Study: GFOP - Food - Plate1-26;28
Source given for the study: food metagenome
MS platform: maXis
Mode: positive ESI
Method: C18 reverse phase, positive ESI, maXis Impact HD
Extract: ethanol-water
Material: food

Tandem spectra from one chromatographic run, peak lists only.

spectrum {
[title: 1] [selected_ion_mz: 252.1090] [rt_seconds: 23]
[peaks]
196.1158|6%
195.1127|95%
167.1173|20%
137.0617|5%
136.0620|100%
125.0715|12%
119.0390|5%
}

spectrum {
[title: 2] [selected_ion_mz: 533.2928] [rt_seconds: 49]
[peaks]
428.2472|6%
328.2117|4%
327.2043|18%
306.1670|5%
288.1553|5%
270.1375|4%
229.1375|15%
228.1344|100%
212.1076|4%
211.1085|17%
207.0957|11%
201.1234|19%
200.1393|24%
194.0832|7%
183.1126|9%
173.1277|5%
155.1187|5%
117.1015|20%
72.0817|6%
}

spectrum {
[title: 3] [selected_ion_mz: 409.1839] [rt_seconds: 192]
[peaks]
409.1848|100%
371.2105|5%
323.1971|20%
246.1640|5%
232.1266|5%
231.1193|14%
230.1366|24%
229.1223|23%
212.1320|9%
210.1147|9%
203.0506|18%
196.1326|5%
164.1062|18%
136.0766|9%
120.0812|9%
110.0692|9%
84.0796|6%
}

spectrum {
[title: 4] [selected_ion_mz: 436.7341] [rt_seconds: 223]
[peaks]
305.1668|5%
274.0794|15%
273.0751|100%
246.1154|9%
153.0191|32%
147.0426|13%
}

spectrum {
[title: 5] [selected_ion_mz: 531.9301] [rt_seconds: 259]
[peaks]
507.7622|5%
507.2635|7%
505.2516|4%
358.1927|7%
310.1741|4%
309.6648|6%
292.1274|5%
181.0966|15%
169.1326|5%
147.0441|12%
137.0796|9%
136.0756|100%
119.0480|5%
91.0534|4%
}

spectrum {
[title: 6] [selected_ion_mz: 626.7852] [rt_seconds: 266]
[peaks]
625.0321|7%
624.0346|97%
623.0302|70%
542.0099|13%
541.0073|9%
528.2408|11%
517.2407|13%
495.1793|6%
417.2154|22%
410.1705|13%
382.1808|6%
354.6713|7%
313.1560|9%
299.1405|12%
292.1259|12%
285.1547|7%
276.1353|10%
254.1186|7%
242.1153|10%
205.0968|53%
189.0752|11%
188.0699|100%
181.1004|7%
167.0807|7%
159.0925|18%
146.0604|15%
137.0789|9%
136.0736|29%
}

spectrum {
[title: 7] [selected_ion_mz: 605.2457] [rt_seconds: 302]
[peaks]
489.2533|9%
467.0706|11%
407.0488|6%
389.0382|23%
347.0287|6%
335.0639|11%
321.0498|25%
280.0423|10%
279.0382|100%
271.2414|9%
261.0280|30%
237.0264|14%
219.0187|14%
201.0076|6%
161.1314|4%
129.0541|6%
85.0285|7%
}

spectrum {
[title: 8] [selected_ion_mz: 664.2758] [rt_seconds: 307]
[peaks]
664.2760|20%
635.3062|6%
623.0287|16%
622.0304|100%
540.0034|6%
489.2422|5%
483.1028|22%
467.1064|11%
405.0663|8%
393.0726|17%
335.0655|9%
333.0485|8%
321.0551|9%
294.0728|6%
293.0696|38%
279.0405|35%
271.2421|6%
261.0269|9%
219.0186|7%
205.0725|5%
191.0414|10%
135.1168|11%
133.0982|6%
129.0564|5%
127.0377|8%
}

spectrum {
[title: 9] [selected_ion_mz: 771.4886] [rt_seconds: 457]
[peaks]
771.4867|100%
339.2139|4%
}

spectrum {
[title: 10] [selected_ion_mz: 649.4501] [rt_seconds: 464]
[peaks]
649.4507|100%
649.3624|5%
}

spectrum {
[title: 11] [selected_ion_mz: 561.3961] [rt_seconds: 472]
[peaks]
561.3965|100%
561.3174|6%
}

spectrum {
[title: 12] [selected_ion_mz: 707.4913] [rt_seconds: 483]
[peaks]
707.4901|100%
133.0861|3%
}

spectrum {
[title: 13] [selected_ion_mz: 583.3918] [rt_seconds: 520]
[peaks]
583.3908|100%
389.2497|5%
}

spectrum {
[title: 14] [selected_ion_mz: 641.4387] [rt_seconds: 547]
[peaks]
641.9336|70%
641.4339|100%
641.3502|5%
}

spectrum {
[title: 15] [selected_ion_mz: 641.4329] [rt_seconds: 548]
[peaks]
641.4353|100%
365.0829|5%
}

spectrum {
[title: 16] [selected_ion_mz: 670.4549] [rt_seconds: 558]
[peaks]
670.4552|100%
447.2958|5%
}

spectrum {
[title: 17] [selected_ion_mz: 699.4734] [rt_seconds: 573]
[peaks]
699.4747|100%
604.5456|7%
447.2858|6%
389.2432|5%
}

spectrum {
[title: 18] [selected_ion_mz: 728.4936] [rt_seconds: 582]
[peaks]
728.4952|100%
679.4661|3%
}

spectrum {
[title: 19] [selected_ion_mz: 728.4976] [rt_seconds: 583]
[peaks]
728.4981|100%
505.3341|5%
389.2564|4%
117.0891|6%
}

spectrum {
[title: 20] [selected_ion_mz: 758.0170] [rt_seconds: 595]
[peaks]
758.0196|100%
756.5020|6%
756.4701|6%
505.3369|4%
186.1303|3%
184.0738|33%
175.1306|4%
117.0909|4%
}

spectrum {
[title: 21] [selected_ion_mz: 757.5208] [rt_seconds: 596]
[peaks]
757.5169|100%
755.4561|4%
737.5112|2%
505.3395|7%
447.2880|4%
389.2440|2%
233.1738|3%
184.0739|25%
117.0917|2%
}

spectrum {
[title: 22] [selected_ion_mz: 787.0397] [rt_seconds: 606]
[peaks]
787.0398|100%
785.5342|6%
737.5032|2%
622.4212|3%
563.3707|2%
447.2888|4%
365.0956|2%
284.8190|2%
184.0738|13%
125.0006|2%
117.0878|2%
}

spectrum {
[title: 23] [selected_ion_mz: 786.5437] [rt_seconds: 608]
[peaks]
786.5372|100%
737.4952|2%
447.2971|4%
365.1095|2%
184.0732|11%
117.0911|4%
}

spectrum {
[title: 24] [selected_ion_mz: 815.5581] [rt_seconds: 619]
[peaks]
815.5612|100%
795.5621|2%
737.5028|2%
680.4619|2%
679.4604|3%
622.4349|2%
621.4208|3%
563.3815|2%
505.3359|2%
447.2865|3%
389.2497|2%
273.1855|2%
186.1241|2%
177.1214|2%
175.1344|2%
157.1006|2%
117.0944|2%
}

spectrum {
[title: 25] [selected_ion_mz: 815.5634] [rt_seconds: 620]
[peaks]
815.5593|100%
737.5059|3%
679.4626|3%
621.4206|3%
563.3873|3%
505.3355|5%
448.2998|2%
447.2977|3%
389.2468|3%
365.1055|2%
331.2119|2%
233.1784|2%
215.1443|2%
186.1235|2%
184.0734|3%
157.1234|2%
117.0897|2%
}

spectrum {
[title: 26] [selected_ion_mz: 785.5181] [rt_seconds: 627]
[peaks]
785.5146|100%
763.5206|3%
763.0102|3%
762.5092|4%
649.4252|3%
533.3215|3%
475.2884|6%
190.9051|2%
184.0730|10%
87.0448|7%
}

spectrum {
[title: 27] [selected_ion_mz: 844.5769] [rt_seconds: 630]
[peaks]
844.5807|100%
679.4485|3%
622.4087|2%
563.3773|4%
505.3345|3%
447.2924|2%
389.2503|3%
186.1237|4%
184.0732|2%
175.1338|3%
157.1025|2%
117.0904|3%
}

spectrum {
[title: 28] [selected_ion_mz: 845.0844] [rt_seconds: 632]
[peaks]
845.0832|100%
843.5610|9%
843.5031|4%
795.5505|2%
737.5020|3%
679.4557|2%
621.4220|2%
563.3765|2%
505.3367|3%
447.2969|4%
389.2535|2%
365.1047|2%
215.1450|3%
}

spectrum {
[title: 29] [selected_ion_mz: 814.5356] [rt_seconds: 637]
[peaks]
814.5330|100%
792.5411|3%
792.0142|2%
791.5382|3%
765.5046|2%
649.4035|6%
591.3680|5%
533.3235|4%
475.2907|6%
417.2491|4%
200.1207|5%
157.1249|3%
87.0450|3%
}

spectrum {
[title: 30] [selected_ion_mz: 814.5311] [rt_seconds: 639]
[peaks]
814.5330|100%
649.4286|3%
365.1100|5%
200.1190|3%
87.0435|4%
}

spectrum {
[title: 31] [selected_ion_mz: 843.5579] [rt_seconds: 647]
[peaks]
843.5556|100%
841.6904|2%
821.0584|3%
765.4909|3%
649.4077|3%
591.3777|2%
533.3283|3%
475.2894|5%
417.2480|3%
359.2125|2%
229.1417|2%
200.1219|4%
87.0489|2%
}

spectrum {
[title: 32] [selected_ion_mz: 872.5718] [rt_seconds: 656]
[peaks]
872.5731|100%
870.6038|2%
870.1058|4%
849.5594|3%
823.5367|2%
766.4994|2%
765.4958|5%
708.4722|3%
707.4517|4%
703.5814|7%
650.4148|2%
649.4096|6%
591.3699|3%
533.3410|3%
475.2868|2%
417.2436|4%
365.1019|3%
287.1810|2%
200.1235|3%
157.1222|2%
115.0766|2%
99.0799|2%
87.0457|2%
}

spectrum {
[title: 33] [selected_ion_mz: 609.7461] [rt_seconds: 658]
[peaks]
609.7482|100%
607.5278|4%
607.3936|3%
505.3292|5%
380.2433|4%
}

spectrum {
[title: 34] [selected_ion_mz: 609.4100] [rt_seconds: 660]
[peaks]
609.4124|100%
505.3324|4%
448.2963|5%
389.2555|7%
}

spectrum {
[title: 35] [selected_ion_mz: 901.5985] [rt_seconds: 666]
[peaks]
901.5944|100%
899.5999|3%
899.1205|3%
881.5906|2%
879.0963|2%
824.5428|2%
765.4969|4%
707.4556|3%
650.4214|2%
649.4149|5%
591.3776|2%
533.3323|4%
475.2841|5%
417.2462|2%
341.1924|2%
229.1371|2%
203.1241|2%
200.1189|4%
197.1139|2%
87.0439|3%
}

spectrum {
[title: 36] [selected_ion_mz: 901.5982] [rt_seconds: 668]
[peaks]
901.5958|100%
899.6226|3%
899.1329|2%
879.6151|2%
824.5354|2%
823.5359|3%
765.5007|4%
731.6166|2%
708.4647|2%
707.4692|3%
649.4037|2%
591.3683|4%
533.3278|4%
475.2878|5%
417.2450|2%
365.1025|2%
359.1990|3%
229.1429|2%
203.1350|2%
157.1243|2%
87.0445|2%
}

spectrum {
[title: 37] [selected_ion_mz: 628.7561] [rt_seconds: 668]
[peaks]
628.7567|100%
621.4232|7%
513.2613|8%
389.2558|6%
}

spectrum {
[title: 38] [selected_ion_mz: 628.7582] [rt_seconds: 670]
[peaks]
628.7584|100%
625.3990|4%
563.3805|6%
505.3363|4%
496.8296|3%
365.1085|4%
}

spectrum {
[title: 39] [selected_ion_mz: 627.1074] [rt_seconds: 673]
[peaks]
625.3874|16%
625.3031|10%
625.0386|23%
624.3780|11%
624.0341|100%
623.9703|10%
623.0338|14%
621.4162|11%
563.3796|12%
542.0065|17%
506.3365|11%
467.3031|11%
447.2848|15%
409.2700|15%
400.2580|12%
380.2524|20%
365.1022|10%
}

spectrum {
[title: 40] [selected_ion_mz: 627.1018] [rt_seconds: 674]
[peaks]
625.3867|10%
624.3638|10%
624.0325|100%
563.3811|9%
542.0074|11%
447.3000|12%
423.2730|7%
389.2522|12%
365.1089|8%
186.1260|9%
}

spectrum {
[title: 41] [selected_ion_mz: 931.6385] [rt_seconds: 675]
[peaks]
931.6316|100%
929.1537|4%
928.6417|3%
765.4954|3%
737.5026|5%
707.4636|3%
649.4180|4%
563.3723|3%
533.3292|3%
505.3361|4%
475.2931|3%
417.2427|3%
389.2492|4%
186.1255|3%
157.1194|3%
99.0782|3%
}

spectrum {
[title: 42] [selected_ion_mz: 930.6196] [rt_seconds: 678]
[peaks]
930.6165|100%
928.6489|3%
824.5389|2%
823.5452|3%
765.4767|2%
737.4894|2%
708.4407|2%
707.4675|3%
704.5777|2%
650.4119|3%
649.4084|4%
591.3698|3%
533.3268|5%
475.2878|4%
417.2423|4%
365.1080|2%
341.1971|2%
200.1203|3%
186.1236|2%
99.0793|3%
}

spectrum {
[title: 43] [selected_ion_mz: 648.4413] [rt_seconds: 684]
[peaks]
648.4404|100%
621.4111|6%
563.3769|2%
554.3610|2%
496.3263|3%
448.3043|3%
447.3009|3%
313.1962|2%
}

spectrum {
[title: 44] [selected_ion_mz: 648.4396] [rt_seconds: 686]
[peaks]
648.4399|100%
633.1068|2%
632.0784|2%
621.4154|3%
563.3853|3%
505.3293|2%
496.8343|2%
496.3247|2%
475.2849|2%
467.8108|2%
447.2921|3%
438.2866|5%
409.2668|4%
389.2483|3%
380.2433|2%
365.1010|3%
331.2255|2%
313.2002|2%
}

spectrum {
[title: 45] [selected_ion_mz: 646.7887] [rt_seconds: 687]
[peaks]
632.4113|53%
621.4211|53%
505.3313|47%
467.8136|37%
467.3119|68%
447.2948|100%
438.7963|38%
438.2862|44%
389.2513|47%
365.1027|38%
}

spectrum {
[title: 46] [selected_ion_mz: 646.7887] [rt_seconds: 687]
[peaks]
632.4241|76%
621.4177|100%
591.3725|78%
563.3781|99%
505.3312|71%
467.8100|86%
467.3004|85%
438.2837|57%
389.2552|96%
117.0897|73%
}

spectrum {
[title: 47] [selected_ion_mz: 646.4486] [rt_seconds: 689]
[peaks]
632.7615|51%
632.4216|100%
632.0877|74%
621.4216|51%
563.3828|46%
533.3251|80%
510.3353|61%
505.3290|53%
496.8324|62%
496.3279|79%
475.2849|71%
467.3264|45%
466.8127|58%
389.2573|87%
331.2056|48%
}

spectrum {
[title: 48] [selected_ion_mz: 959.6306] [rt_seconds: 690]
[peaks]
959.6403|100%
957.6722|4%
957.1706|3%
939.6143|2%
881.5796|4%
824.5483|2%
823.5448|2%
765.5007|3%
707.4560|3%
649.4131|4%
591.3784|5%
475.2861|5%
203.1260|3%
}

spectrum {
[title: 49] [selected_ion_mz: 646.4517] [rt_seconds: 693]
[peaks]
632.4175|100%
632.0914|72%
380.2426|72%
}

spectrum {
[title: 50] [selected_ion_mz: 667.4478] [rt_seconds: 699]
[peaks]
667.4499|100%
652.1100|5%
651.7740|3%
651.4338|2%
583.4077|3%
533.3276|3%
496.3217|2%
438.7880|3%
423.2631|3%
417.2464|3%
176.0700|3%
87.0424|2%
}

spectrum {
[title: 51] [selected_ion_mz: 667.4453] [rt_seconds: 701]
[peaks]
667.4490|100%
651.7702|4%
651.4370|6%
649.4040|2%
647.4130|2%
591.3699|2%
533.3289|3%
505.3315|2%
496.3250|2%
475.2889|4%
467.3096|2%
438.2895|3%
409.7760|2%
409.2686|3%
389.2536|2%
365.1071|2%
}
